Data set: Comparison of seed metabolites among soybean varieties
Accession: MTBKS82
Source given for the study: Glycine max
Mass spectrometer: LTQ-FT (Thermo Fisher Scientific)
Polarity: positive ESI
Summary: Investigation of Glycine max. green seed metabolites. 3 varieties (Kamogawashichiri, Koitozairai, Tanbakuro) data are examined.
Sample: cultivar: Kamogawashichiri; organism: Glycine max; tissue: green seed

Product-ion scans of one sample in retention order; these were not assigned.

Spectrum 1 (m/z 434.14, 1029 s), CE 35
<pre>
127.05=100
128.13=5
144.95=4
163.03=7
270.85=4
288.98=6
307.04=7
397.12=2
</pre>

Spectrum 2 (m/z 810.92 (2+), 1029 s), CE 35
<pre>
666.08=33
680.12=100
681.06=20
722.67=28
736.38=97
737.08=97
788.10=21
1065.52=17
1164.57=30
1165.61=19
</pre>

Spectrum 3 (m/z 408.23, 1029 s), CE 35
<pre>
193.03=73
209.21=15
210.12=32
211.19=15
354.46=5
365.11=8
371.81=12
372.71=100
389.46=10
390.62=25
</pre>

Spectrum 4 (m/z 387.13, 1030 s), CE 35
<pre>
177.13=5
188.88=3
205.18=7
229.25=7
247.19=8
315.07=3
333.04=54
351.03=20
365.75=2
368.98=100
</pre>

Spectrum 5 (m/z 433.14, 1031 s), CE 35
<pre>
127.10=100
128.13=4
145.00=5
163.06=5
271.01=5
288.93=7
307.09=7
</pre>

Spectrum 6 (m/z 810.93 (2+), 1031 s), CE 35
<pre>
666.10=15
680.08=63
681.12=10
722.57=18
736.67=100
737.58=20
788.17=14
1164.58=18
1165.61=10
1221.63=9
</pre>

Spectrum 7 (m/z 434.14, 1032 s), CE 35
<pre>
127.06=100
128.05=5
144.93=4
162.96=7
270.94=3
289.01=8
307.02=7
</pre>

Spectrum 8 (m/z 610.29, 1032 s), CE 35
<pre>
195.16=16
365.34=11
368.23=12
396.69=15
397.32=90
398.30=24
436.23=11
448.28=100
449.28=25
577.34=18
</pre>

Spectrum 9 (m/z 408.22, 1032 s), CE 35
<pre>
193.07=52
209.22=17
210.22=28
211.13=32
365.28=6
371.70=11
372.64=100
389.16=6
390.40=30
391.06=16
</pre>

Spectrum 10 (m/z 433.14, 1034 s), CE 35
<pre>
127.01=100
128.11=5
145.11=5
163.03=4
271.09=5
289.00=7
307.08=6
</pre>

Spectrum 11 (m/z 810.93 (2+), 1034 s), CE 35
<pre>
666.11=18
680.14=58
681.21=11
722.68=13
736.70=100
737.70=15
788.18=15
793.10=9
1164.59=20
1165.60=9
</pre>

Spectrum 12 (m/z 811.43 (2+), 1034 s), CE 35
<pre>
666.08=13
680.15=61
681.08=10
722.71=14
736.62=100
737.55=17
788.17=17
1164.66=20
1165.52=12
1221.64=9
</pre>

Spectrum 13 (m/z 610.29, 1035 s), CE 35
<pre>
195.15=15
365.19=14
368.24=12
397.17=100
398.26=22
436.18=12
448.28=100
449.27=23
577.30=22
578.35=8
</pre>

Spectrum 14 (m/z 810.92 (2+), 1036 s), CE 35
<pre>
666.10=15
680.11=59
680.99=12
722.41=13
736.62=100
737.61=17
788.14=17
1164.51=18
1165.60=10
1221.55=8
</pre>

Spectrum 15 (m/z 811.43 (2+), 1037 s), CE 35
<pre>
666.10=18
680.10=57
681.18=17
722.64=15
736.62=100
737.51=25
788.19=16
1065.56=11
1164.59=20
1165.66=12
</pre>

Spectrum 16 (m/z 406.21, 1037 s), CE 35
<pre>
131.04=8
191.17=6
209.18=100
227.09=7
</pre>

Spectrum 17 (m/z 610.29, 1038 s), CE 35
<pre>
195.18=15
365.19=13
368.21=10
396.62=12
397.27=91
398.31=24
436.33=12
448.29=100
449.28=24
577.35=23
</pre>

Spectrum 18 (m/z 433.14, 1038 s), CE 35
<pre>
127.10=100
163.19=10
207.14=12
209.26=26
289.08=11
302.30=6
307.08=10
310.98=17
415.17=7
416.54=6
</pre>

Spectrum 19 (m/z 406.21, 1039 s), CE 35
<pre>
131.18=8
191.12=5
209.18=100
227.09=9
</pre>

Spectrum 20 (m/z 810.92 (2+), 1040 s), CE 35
<pre>
666.11=18
680.11=56
681.13=11
722.64=20
736.62=100
737.62=19
788.16=17
1065.55=9
1164.59=18
1165.61=13
</pre>

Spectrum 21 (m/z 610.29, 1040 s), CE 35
<pre>
195.11=14
365.23=11
368.25=9
397.23=100
398.35=21
436.21=16
448.26=100
449.25=22
577.34=21
578.33=9
</pre>

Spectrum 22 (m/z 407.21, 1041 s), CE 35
<pre>
131.09=6
191.24=4
209.16=100
210.17=10
227.05=14
</pre>

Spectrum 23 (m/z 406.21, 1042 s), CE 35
<pre>
131.20=9
191.20=5
209.17=100
227.05=20
</pre>

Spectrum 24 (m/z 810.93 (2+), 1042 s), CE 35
<pre>
665.87=12
666.69=10
680.06=62
681.12=10
722.59=17
736.66=100
737.61=20
788.11=16
1164.62=19
1165.57=10
</pre>

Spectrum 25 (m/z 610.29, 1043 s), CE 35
<pre>
195.13=14
236.29=8
365.26=15
368.13=12
397.26=100
398.34=23
436.16=15
448.25=99
449.30=21
577.29=20
</pre>

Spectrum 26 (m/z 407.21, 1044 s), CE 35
<pre>
131.09=7
191.17=4
209.14=100
210.10=11
227.12=30
228.17=3
</pre>

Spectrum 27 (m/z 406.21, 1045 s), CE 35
<pre>
131.18=7
167.14=3
191.24=5
209.13=100
227.07=31
</pre>

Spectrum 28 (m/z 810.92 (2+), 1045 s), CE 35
<pre>
666.10=33
679.88=60
680.53=57
722.64=34
736.38=87
737.09=100
788.15=26
1164.58=33
1165.54=20
1221.63=14
</pre>

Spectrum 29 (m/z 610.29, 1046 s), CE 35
<pre>
195.12=16
236.28=8
365.23=14
396.61=10
397.29=93
398.27=26
436.21=12
448.29=100
449.31=22
577.39=23
</pre>

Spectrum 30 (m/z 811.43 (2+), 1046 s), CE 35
<pre>
666.10=15
680.11=57
681.17=11
722.35=10
723.17=14
736.53=100
737.45=17
788.19=18
1164.52=22
1165.56=12
</pre>

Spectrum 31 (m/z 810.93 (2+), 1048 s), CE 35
<pre>
666.11=26
679.89=56
680.57=56
736.35=100
736.96=71
737.59=40
788.12=20
793.22=19
1164.51=31
1165.60=25
</pre>

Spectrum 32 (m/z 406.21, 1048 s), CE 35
<pre>
131.16=6
191.10=5
209.15=100
227.19=5
</pre>

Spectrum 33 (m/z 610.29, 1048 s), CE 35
<pre>
195.16=17
236.16=8
365.21=12
368.25=10
397.20=98
398.30=26
436.28=10
448.21=100
449.26=21
577.30=24
</pre>

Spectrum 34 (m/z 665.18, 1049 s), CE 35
<pre>
255.18=65
256.20=13
417.14=11
418.13=3
459.10=3
485.08=3
503.16=100
504.27=17
579.17=4
647.14=5
</pre>

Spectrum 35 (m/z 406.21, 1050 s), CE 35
<pre>
131.17=6
191.16=4
209.16=100
</pre>

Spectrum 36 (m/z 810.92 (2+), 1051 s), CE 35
<pre>
666.06=14
680.10=63
681.03=11
722.76=22
736.65=100
737.57=19
787.91=9
1065.50=9
1164.56=19
1165.44=13
</pre>

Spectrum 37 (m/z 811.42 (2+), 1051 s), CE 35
<pre>
665.85=13
680.09=60
681.01=9
722.67=19
736.60=100
737.62=21
787.94=17
793.35=9
1164.59=20
1165.54=11
</pre>

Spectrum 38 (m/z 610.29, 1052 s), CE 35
<pre>
195.16=15
365.24=13
368.35=12
396.58=9
397.28=93
398.28=25
436.29=11
448.29=100
449.26=23
577.36=25
</pre>

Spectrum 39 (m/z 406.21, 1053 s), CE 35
<pre>
131.12=6
191.23=4
209.13=100
</pre>

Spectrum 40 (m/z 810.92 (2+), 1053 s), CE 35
<pre>
666.10=22
679.86=51
680.58=53
722.61=33
736.43=100
737.12=86
788.25=28
793.65=20
1164.59=28
1165.60=21
</pre>

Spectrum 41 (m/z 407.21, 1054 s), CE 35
<pre>
131.13=5
191.16=3
209.12=100
210.10=9
</pre>

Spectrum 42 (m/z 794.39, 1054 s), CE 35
<pre>
358.21=14
398.32=29
404.35=53
406.15=100
492.17=48
528.00=94
615.83=57
665.44=55
757.42=60
</pre>

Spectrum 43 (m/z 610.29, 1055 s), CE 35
<pre>
195.12=18
365.28=12
368.24=11
396.70=15
397.36=91
398.34=22
436.21=14
448.25=100
449.27=28
577.28=28
</pre>

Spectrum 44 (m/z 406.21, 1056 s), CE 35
<pre>
131.17=6
191.21=4
209.10=100
</pre>

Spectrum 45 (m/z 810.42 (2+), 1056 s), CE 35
<pre>
666.10=28
680.06=100
680.90=32
722.62=33
736.35=87
737.10=100
788.08=19
1164.58=35
1165.47=22
1221.54=19
</pre>

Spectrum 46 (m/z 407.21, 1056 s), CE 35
<pre>
131.16=4
191.10=2
209.11=100
210.11=9
</pre>

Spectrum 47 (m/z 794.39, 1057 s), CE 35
<pre>
405.82=100
561.26=31
615.38=57
652.99=39
660.27=40
679.97=55
696.65=49
745.58=57
777.18=55
780.19=71
</pre>

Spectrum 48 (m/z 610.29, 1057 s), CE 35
<pre>
195.14=14
365.36=11
368.29=11
397.22=100
398.35=26
436.20=16
448.31=97
449.36=24
577.29=27
578.39=9
</pre>

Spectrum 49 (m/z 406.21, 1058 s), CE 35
<pre>
131.18=7
191.19=4
209.15=100
227.14=5
</pre>

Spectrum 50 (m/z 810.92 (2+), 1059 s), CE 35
<pre>
665.87=11
679.86=37
680.55=30
722.64=17
736.62=100
737.57=19
787.97=12
1065.52=10
1164.57=18
1165.59=12
</pre>

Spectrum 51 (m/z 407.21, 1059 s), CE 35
<pre>
131.12=5
191.22=4
209.19=100
210.18=11
227.09=14
</pre>

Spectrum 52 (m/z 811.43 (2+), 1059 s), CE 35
<pre>
666.20=23
680.08=93
681.07=15
722.47=17
736.37=75
737.15=100
788.13=22
793.28=13
1164.57=27
1165.54=21
</pre>

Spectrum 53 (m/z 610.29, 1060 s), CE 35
<pre>
195.13=16
236.32=8
365.24=11
368.26=10
397.28=100
398.25=24
436.15=14
448.31=95
449.26=27
577.35=27
</pre>

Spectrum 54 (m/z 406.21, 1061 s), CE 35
<pre>
131.17=6
191.26=10
209.15=89
227.10=100
388.80=8
</pre>

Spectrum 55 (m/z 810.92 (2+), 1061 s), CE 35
<pre>
666.16=21
680.07=62
681.03=14
722.74=19
736.65=100
737.61=24
788.14=15
1164.64=23
1165.61=12
1221.60=10
</pre>

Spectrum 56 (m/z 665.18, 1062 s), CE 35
<pre>
255.16=100
256.19=16
417.19=44
418.20=9
503.07=11
504.11=3
</pre>

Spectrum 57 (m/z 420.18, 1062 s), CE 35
<pre>
273.20=100
274.19=11
402.25=4
</pre>

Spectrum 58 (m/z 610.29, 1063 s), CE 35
<pre>
195.12=17
236.18=9
365.29=12
368.26=10
397.25=96
398.33=25
436.19=13
448.27=100
449.28=25
577.26=22
</pre>

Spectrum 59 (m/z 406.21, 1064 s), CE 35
<pre>
191.19=5
209.17=16
227.13=100
388.31=3
388.92=6
</pre>

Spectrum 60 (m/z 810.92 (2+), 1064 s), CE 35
<pre>
666.16=16
680.11=53
681.04=16
722.63=20
727.63=8
736.65=100
737.67=15
788.13=16
1164.58=19
1165.57=13
</pre>

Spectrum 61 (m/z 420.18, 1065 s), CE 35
<pre>
273.21=100
274.21=10
402.16=4
</pre>

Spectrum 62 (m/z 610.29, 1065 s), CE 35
<pre>
195.19=17
236.23=9
365.24=18
368.23=14
397.31=97
398.31=29
436.22=12
448.31=100
449.30=26
577.36=22
</pre>

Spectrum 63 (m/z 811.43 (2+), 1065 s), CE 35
<pre>
666.19=25
680.12=88
681.05=25
722.65=21
736.37=91
737.09=100
787.81=20
1164.58=30
1165.60=17
1221.67=15
</pre>

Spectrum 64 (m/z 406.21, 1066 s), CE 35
<pre>
191.19=4
209.10=9
227.11=100
228.19=2
388.73=6
</pre>

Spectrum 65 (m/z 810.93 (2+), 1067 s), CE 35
<pre>
666.15=20
679.90=37
680.58=34
722.62=13
736.61=100
737.47=17
788.08=13
1164.51=19
1165.57=12
1221.63=10
</pre>

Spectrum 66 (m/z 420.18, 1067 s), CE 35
<pre>
273.15=100
274.14=12
402.23=5
</pre>

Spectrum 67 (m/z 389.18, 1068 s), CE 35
<pre>
167.10=2
226.11=2
227.18=12
323.98=4
339.25=3
360.30=4
370.63=16
371.24=100
372.22=21
373.43=3
</pre>

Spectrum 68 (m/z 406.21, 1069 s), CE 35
<pre>
191.24=3
209.25=7
227.07=100
388.28=2
388.96=8
</pre>

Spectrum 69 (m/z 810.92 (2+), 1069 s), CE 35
<pre>
665.89=11
666.50=9
679.91=34
680.57=34
722.54=11
736.63=100
737.50=13
788.11=9
1164.60=18
1165.60=11
</pre>

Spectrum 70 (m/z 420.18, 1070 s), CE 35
<pre>
273.22=100
274.19=13
291.09=2
402.21=6
</pre>

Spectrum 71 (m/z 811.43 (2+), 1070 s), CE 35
<pre>
666.16=30
679.84=54
680.55=57
723.12=19
736.36=95
737.11=100
788.13=25
1065.53=14
1164.59=33
1165.67=23
</pre>

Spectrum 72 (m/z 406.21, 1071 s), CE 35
<pre>
191.11=2
209.23=6
227.12=100
388.22=4
388.92=9
</pre>

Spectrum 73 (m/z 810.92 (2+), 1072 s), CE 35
<pre>
666.08=29
679.85=59
680.62=54
723.16=15
736.35=100
737.08=98
788.07=23
1164.58=28
1165.49=16
1221.58=15
</pre>

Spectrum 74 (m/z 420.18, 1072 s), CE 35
<pre>
227.16=3
273.20=100
274.19=11
291.14=4
402.15=8
</pre>

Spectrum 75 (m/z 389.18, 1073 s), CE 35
<pre>
191.15=3
209.16=11
227.10=100
353.23=3
368.42=3
371.16=81
372.29=19
380.30=6
</pre>

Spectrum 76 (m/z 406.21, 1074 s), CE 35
<pre>
209.23=5
227.16=100
387.98=2
388.74=13
</pre>

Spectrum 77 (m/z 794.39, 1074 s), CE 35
<pre>
227.13=62
387.43=3
388.25=11
388.90=36
404.09=5
406.09=100
406.69=3
598.92=3
615.16=5
</pre>

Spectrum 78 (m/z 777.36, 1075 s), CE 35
<pre>
227.10=100
371.46=29
388.64=72
470.33=14
532.97=23
550.13=18
550.73=24
581.84=32
596.96=49
641.35=17
</pre>

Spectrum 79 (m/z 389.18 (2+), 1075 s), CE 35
<pre>
191.04=3
209.22=6
227.13=100
353.24=4
371.23=33
372.19=4
</pre>

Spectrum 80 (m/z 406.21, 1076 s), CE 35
<pre>
191.24=3
209.11=5
227.13=100
388.69=14
</pre>

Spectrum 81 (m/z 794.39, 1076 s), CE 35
<pre>
227.14=38
388.37=15
405.96=100
</pre>

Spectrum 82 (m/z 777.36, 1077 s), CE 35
<pre>
227.16=100
371.25=48
388.52=59
389.68=19
517.86=57
533.18=42
550.91=38
596.97=82
669.44=30
758.19=18
</pre>

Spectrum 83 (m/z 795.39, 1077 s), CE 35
<pre>
227.13=26
388.79=12
406.10=100
</pre>

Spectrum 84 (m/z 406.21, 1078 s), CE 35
<pre>
191.11=3
209.18=5
227.14=100
388.80=12
</pre>

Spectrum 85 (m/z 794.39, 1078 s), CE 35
<pre>
227.17=38
375.98=2
387.90=6
388.71=14
406.15=100
600.45=2
614.72=4
662.34=3
664.48=2
</pre>

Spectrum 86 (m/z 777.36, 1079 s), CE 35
<pre>
227.14=100
371.12=23
388.70=30
517.64=46
550.85=11
563.98=25
588.61=17
597.01=34
623.66=11
710.27=23
</pre>

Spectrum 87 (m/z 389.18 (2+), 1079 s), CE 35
<pre>
163.08=5
191.23=3
209.31=10
227.05=100
353.25=5
370.52=4
371.17=16
372.32=4
</pre>

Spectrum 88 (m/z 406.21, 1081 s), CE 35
<pre>
191.11=2
209.25=7
227.14=100
388.09=3
388.88=10
</pre>

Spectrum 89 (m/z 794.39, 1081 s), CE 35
<pre>
227.22=30
340.37=4
388.61=18
406.10=100
461.11=2
595.87=2
599.48=3
724.30=2
</pre>

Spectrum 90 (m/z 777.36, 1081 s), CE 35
<pre>
227.10=80
326.97=23
452.26=32
474.34=29
518.00=100
596.89=41
616.67=51
626.36=43
646.30=24
722.55=45
</pre>

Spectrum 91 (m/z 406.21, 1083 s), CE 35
<pre>
191.25=3
209.24=11
227.10=100
388.62=12
</pre>

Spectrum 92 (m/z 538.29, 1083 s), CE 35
<pre>
167.18=3
173.30=3
191.12=5
209.22=100
227.08=41
341.12=5
358.95=8
388.86=8
521.05=4
</pre>

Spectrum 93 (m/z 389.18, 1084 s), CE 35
<pre>
131.14=27
162.39=5
163.14=43
191.13=5
209.27=11
227.11=100
353.15=20
370.36=11
371.23=18
373.19=8
</pre>

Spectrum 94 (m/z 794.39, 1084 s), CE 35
<pre>
227.02=64
390.38=24
406.14=100
456.32=42
660.73=30
686.99=52
693.44=86
749.78=35
755.10=30
757.64=23
</pre>

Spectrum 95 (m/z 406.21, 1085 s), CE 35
<pre>
191.20=2
209.20=17
227.11=100
388.15=2
388.84=13
</pre>

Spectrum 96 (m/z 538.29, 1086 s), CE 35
<pre>
209.16=100
227.11=34
294.65=4
341.08=5
358.79=4
389.05=7
461.03=5
503.15=5
520.36=4
521.20=4
</pre>

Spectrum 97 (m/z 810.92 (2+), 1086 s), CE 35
<pre>
666.05=18
679.92=33
680.54=30
722.63=14
736.65=100
737.52=19
788.57=11
1065.54=9
1164.59=20
1165.63=10
</pre>

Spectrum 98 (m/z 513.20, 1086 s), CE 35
<pre>
217.27=2
231.11=4
247.09=14
249.00=6
265.12=41
477.04=21
495.04=100
496.19=3
</pre>

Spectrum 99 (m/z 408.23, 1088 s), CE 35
<pre>
193.18=4
210.34=3
211.18=40
227.16=8
228.33=24
229.07=100
389.10=2
390.02=11
390.93=50
</pre>

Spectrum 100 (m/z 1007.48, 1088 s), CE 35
<pre>
607.28=100
608.42=20
708.32=22
737.38=17
755.35=17
810.85=25
884.38=32
902.38=68
903.49=22
989.58=11
</pre>

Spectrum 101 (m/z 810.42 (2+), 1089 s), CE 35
<pre>
680.05=52
681.14=9
722.58=12
736.65=100
737.59=21
788.14=19
1164.63=20
1165.55=9
1221.59=10
1222.56=9
</pre>

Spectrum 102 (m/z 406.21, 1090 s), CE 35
<pre>
191.23=3
209.22=18
227.11=100
333.94=3
387.67=2
388.39=6
389.01=10
</pre>

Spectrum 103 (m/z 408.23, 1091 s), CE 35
<pre>
193.22=3
211.13=31
227.17=4
228.92=100
390.23=13
390.96=38
</pre>

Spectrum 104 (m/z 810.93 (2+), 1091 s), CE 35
<pre>
666.12=19
679.77=30
680.57=35
722.38=9
723.00=9
736.61=100
737.60=22
788.19=17
1164.66=22
1165.67=10
</pre>

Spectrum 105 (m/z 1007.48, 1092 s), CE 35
<pre>
355.20=13
607.28=79
608.33=17
755.48=12
810.40=25
811.04=100
811.74=30
884.40=35
902.47=58
989.46=15
</pre>

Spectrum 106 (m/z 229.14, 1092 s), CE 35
<pre>
193.17=7
211.14=100
212.20=3
</pre>

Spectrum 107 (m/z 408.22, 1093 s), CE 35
<pre>
193.24=4
211.16=21
229.04=100
390.17=4
390.80=20
</pre>

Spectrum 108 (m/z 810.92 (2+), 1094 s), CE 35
<pre>
665.85=12
666.64=9
680.03=63
681.07=12
722.69=16
736.65=100
737.54=19
788.14=15
1164.60=23
1165.70=11
</pre>

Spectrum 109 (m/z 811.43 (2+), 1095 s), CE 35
<pre>
665.92=8
679.86=32
680.54=30
722.59=12
736.64=100
737.67=14
788.55=11
1065.50=8
1164.65=15
1165.65=11
</pre>

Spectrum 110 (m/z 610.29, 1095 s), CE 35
<pre>
195.05=15
365.20=9
368.28=11
397.19=100
398.26=28
436.18=14
448.26=87
449.30=23
577.41=21
578.33=7
</pre>

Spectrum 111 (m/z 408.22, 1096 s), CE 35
<pre>
193.21=3
211.11=21
229.05=100
390.20=5
390.97=8
</pre>

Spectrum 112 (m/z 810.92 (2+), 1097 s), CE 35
<pre>
666.08=20
680.09=63
681.07=9
722.64=16
736.63=100
737.52=18
787.92=11
1164.54=21
1165.58=11
1221.65=10
</pre>

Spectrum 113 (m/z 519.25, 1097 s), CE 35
<pre>
189.25=16
207.15=70
225.03=22
368.48=16
386.26=20
386.91=100
483.09=23
500.14=20
503.13=25
509.22=31
</pre>

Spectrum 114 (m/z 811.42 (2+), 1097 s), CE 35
<pre>
666.06=23
680.08=96
681.02=21
722.61=33
736.35=87
737.09=100
788.08=24
1164.57=28
1165.63=22
1221.74=16
</pre>

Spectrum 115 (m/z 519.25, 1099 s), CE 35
<pre>
207.15=60
225.05=19
286.18=5
367.86=7
368.86=10
386.97=100
483.26=10
500.33=30
501.38=13
502.46=5
</pre>

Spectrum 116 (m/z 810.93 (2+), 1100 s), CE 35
<pre>
666.67=21
680.11=100
722.66=21
736.36=96
737.00=79
737.65=31
788.13=27
1164.57=34
1165.55=25
1221.66=16
</pre>

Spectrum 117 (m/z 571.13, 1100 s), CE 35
<pre>
181.10=100
355.01=38
372.92=72
506.06=10
527.21=12
535.18=21
541.56=76
542.68=12
553.15=47
561.88=8
</pre>

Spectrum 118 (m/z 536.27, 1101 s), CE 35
<pre>
207.32=19
249.14=16
355.21=53
356.27=29
386.95=100
392.92=17
411.06=16
476.65=15
516.83=22
518.83=83
</pre>
